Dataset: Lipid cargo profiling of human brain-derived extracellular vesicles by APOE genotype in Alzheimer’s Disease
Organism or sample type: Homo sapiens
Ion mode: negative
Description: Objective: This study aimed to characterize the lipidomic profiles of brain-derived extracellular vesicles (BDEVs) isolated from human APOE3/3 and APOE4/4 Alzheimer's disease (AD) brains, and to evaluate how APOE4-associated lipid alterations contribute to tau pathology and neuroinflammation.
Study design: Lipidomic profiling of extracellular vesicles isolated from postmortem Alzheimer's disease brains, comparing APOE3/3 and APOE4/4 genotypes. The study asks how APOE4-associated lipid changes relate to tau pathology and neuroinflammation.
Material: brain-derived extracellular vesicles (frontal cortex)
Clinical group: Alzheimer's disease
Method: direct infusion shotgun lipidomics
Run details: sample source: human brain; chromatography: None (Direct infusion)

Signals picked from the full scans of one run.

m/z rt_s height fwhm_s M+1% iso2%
771.519 48 1.6e5 4 37 -
825.580 48 1.2e5 7 - -
919.639 48 1.1e5 4 - -
859.533 50 1.0e5 6 - -
712.487 52 2.6e5 7 - -
802.520 52 1.6e5 7 - -
901.546 52 1.4e5 2 - -
742.941 52 1.2e5 6 - -
725.494 70 3.2e5 2 69 -
761.518 70 3.0e5 3 - -
712.989 70 2.2e5 3 - -
917.659 70 1.7e5 3 - -
699.498 70 1.6e5 3 - -
822.530 70 1.4e5 3 - -
909.552 70 1.4e5 3 - -
833.519 70 1.3e5 3 - -
864.571 70 1.3e5 6 45 -
933.537 70 1.2e5 3 - -
739.005 70 1.1e5 4 - -
711.981 70 1.1e5 7 - -
775.533 70 1.0e5 3 - -
901.547 70 1.0e5 3 - -
640.347 70 1.1e5 3 - -
559.954 77 5.1e5 2 - -
609.950 77 4.3e5 2 - -
642.947 77 3.9e5 2 - -
659.948 77 3.4e5 2 - -
724.487 77 2.2e5 2 - -
892.931 77 2.1e5 2 - -
712.989 77 2.0e5 2 - -
711.480 77 1.9e5 2 - -
626.952 77 1.7e5 2 - -
975.923 77 1.2e5 2 - -
560.455 77 1.1e5 2 - -
575.948 77 1.0e5 3 - -
758.935 77 1.0e5 2 - -
567.951 77 1.0e5 2 - -
643.449 77 9.8e4 2 - -
788.546 83 6.8e6 5 48 11
834.530 83 2.1e6 5 77 29
786.530 83 1.9e6 4 42 -
810.530 83 8.4e5 4 42 -
887.557 83 7.8e5 6 21 -
838.561 83 6.3e5 5 - -
760.514 83 6.3e5 5 - -
814.562 83 5.6e5 8 55 -
749.535 83 5.3e5 4 - -
701.513 83 4.3e5 5 41 9
812.546 83 4.2e5 4 46 -
777.566 83 3.9e5 4 - -
763.554 83 3.8e5 6 - -
902.641 83 3.3e5 6 - -
816.578 83 3.3e5 4 51 -
884.539 83 3.2e5 5 - -
858.523 83 3.2e5 6 33 -
775.550 83 3.2e5 6 - -
768.568 83 2.9e5 6 - -
863.567 83 2.9e5 4 50 20
725.494 83 2.9e5 5 84 -
849.663 83 2.8e5 4 52 -
905.623 83 2.8e5 8 - -
842.593 83 2.7e5 6 64 -
844.564 83 2.3e5 6 - -
932.651 83 2.3e5 3 - -
920.651 83 2.3e5 4 - -
712.487 83 2.2e5 4 116 -
931.520 83 2.1e5 5 44 -
724.989 83 2.0e5 3 - -
846.550 83 2.0e5 4 37 -
711.479 83 1.9e5 3 72 -
863.659 83 1.8e5 4 - -
699.498 83 1.7e5 4 - -
917.660 83 1.6e5 4 - -
771.518 83 1.6e5 3 40 -
802.561 83 1.6e5 5 - -
744.557 83 1.5e5 6 - -
875.930 83 1.5e5 6 - -
909.551 83 1.4e5 4 55 -
673.482 83 1.4e5 3 49 -
758.535 83 1.4e5 5 42 -
904.656 83 1.3e5 5 - -
727.509 83 1.3e5 2 - -
743.543 83 1.3e5 4 - -
818.551 83 1.3e5 4 - -
844.609 83 1.3e5 5 - -
651.477 83 1.3e5 4 44 -
822.634 83 1.3e5 4 - -
640.348 83 1.2e5 4 - -
933.536 83 1.2e5 5 56 -
723.480 83 1.2e5 3 118 -
866.593 83 1.2e5 4 54 -
809.552 83 1.2e5 6 - -
584.952 83 1.2e5 5 - -
737.495 83 1.2e5 4 - -
908.925 83 1.1e5 8 91 -
819.519 83 1.1e5 4 - -
801.549 83 1.1e5 6 - -
908.643 83 1.1e5 4 - -
776.438 83 1.1e5 5 - -
765.529 83 1.1e5 4 - -
698.472 83 1.1e5 2 - -
825.549 83 1.1e5 6 - -
833.519 83 1.1e5 5 - -
759.519 83 1.1e5 5 - -
901.546 83 1.1e5 4 78 -
913.582 83 1.1e5 6 - -
792.555 83 9.7e4 8 - -
791.543 88 1.0e5 7 - -
724.487 97 2.6e5 2 - -
727.005 97 1.8e5 3 76 -
713.997 97 1.6e5 2 49 -
738.503 97 1.3e5 2 45 -
699.479 97 1.3e5 2 39 -
958.922 97 1.2e5 5 - -
667.945 97 1.1e5 2 - -
791.558 97 1.1e5 2 - -
693.446 97 1.1e5 3 - -
758.934 97 1.0e5 2 - -
808.512 97 9.7e4 2 - -
744.557 108 1.2e5 4 - -
767.543 108 9.7e4 4 - -
852.506 117 1.5e5 8 - -
941.807 119 1.1e5 8 - -
848.545 120 1.5e5 3 - -
673.482 120 1.4e5 5 - -
840.577 120 1.3e5 14 - -
699.479 120 1.2e5 3 80 -
833.519 120 1.1e5 4 - -
801.549 120 1.1e5 5 - -
920.927 134 3.8e5 8 - -
654.949 134 3.4e5 8 18 -
754.942 134 3.1e5 8 - -
820.934 134 3.1e5 10 - -
854.936 134 2.7e5 10 - -
986.917 134 2.5e5 8 - -
588.957 134 1.8e5 9 - -
704.946 134 1.3e5 8 - -
804.939 134 1.2e5 8 - -
817.536 134 1.1e5 9 - -
604.951 134 1.4e5 9 - -
767.543 134 1.3e5 8 - -
886.924 134 1.2e5 7 - -
870.930 134 9.8e4 5 - -
904.930 134 9.8e4 8 - -
852.506 136 1.4e5 8 - -
609.950 136 1.6e6 8 - -
559.954 136 1.5e6 9 4 -
642.947 136 1.4e6 8 7 -
592.950 136 1.3e6 5 - -
692.944 136 1.3e6 8 - -
659.948 136 1.3e6 5 - -
742.941 136 1.2e6 5 - -
709.945 136 9.7e5 5 - -
792.938 136 9.3e5 8 - -
576.955 136 9.3e5 3 - -
775.936 136 8.9e5 8 - -
725.939 136 8.3e5 5 36 -
825.933 136 8.1e5 5 31 -
892.931 136 7.4e5 5 - -
842.934 136 7.4e5 8 - -
875.930 136 7.0e5 8 21 -
759.942 136 6.9e5 7 - -
625.945 136 6.3e5 5 39 -
626.951 136 6.2e5 5 - -
992.925 136 5.0e5 7 - -
584.952 136 4.8e5 5 - -
975.924 136 4.8e5 8 - -
958.923 136 4.7e5 8 - -
858.929 136 4.6e5 8 69 -
808.932 136 4.1e5 5 - -
617.948 136 3.9e5 5 - -
643.448 136 3.9e5 3 - -
667.945 136 3.7e5 2 - -
610.452 136 3.7e5 12 - -
743.442 136 3.5e5 8 - -
560.455 136 3.5e5 5 - -
634.949 136 3.5e5 5 - -
660.449 136 3.3e5 3 - -
567.951 136 3.1e5 3 - -
710.447 136 3.1e5 6 - -
758.934 136 3.1e5 8 - -
580.964 136 3.0e5 5 - -
717.942 136 3.0e5 5 - -
726.441 136 3.0e5 2 101 -
793.439 136 2.9e5 6 - -
767.939 136 2.9e5 2 - -
954.929 136 2.9e5 8 - -
941.923 136 2.8e5 5 - -
843.436 136 2.7e5 8 - -
575.948 136 2.6e5 9 - -
876.432 136 2.6e5 5 55 -
826.435 136 2.5e5 5 101 -
776.438 136 2.5e5 9 - -
760.443 136 2.4e5 5 - -
680.958 136 2.3e5 4 - -
608.954 136 2.3e5 3 - -
690.946 136 2.3e5 9 - -
676.443 136 2.3e5 2 63 -
909.428 136 2.3e5 5 106 -
990.927 136 2.2e5 4 - -
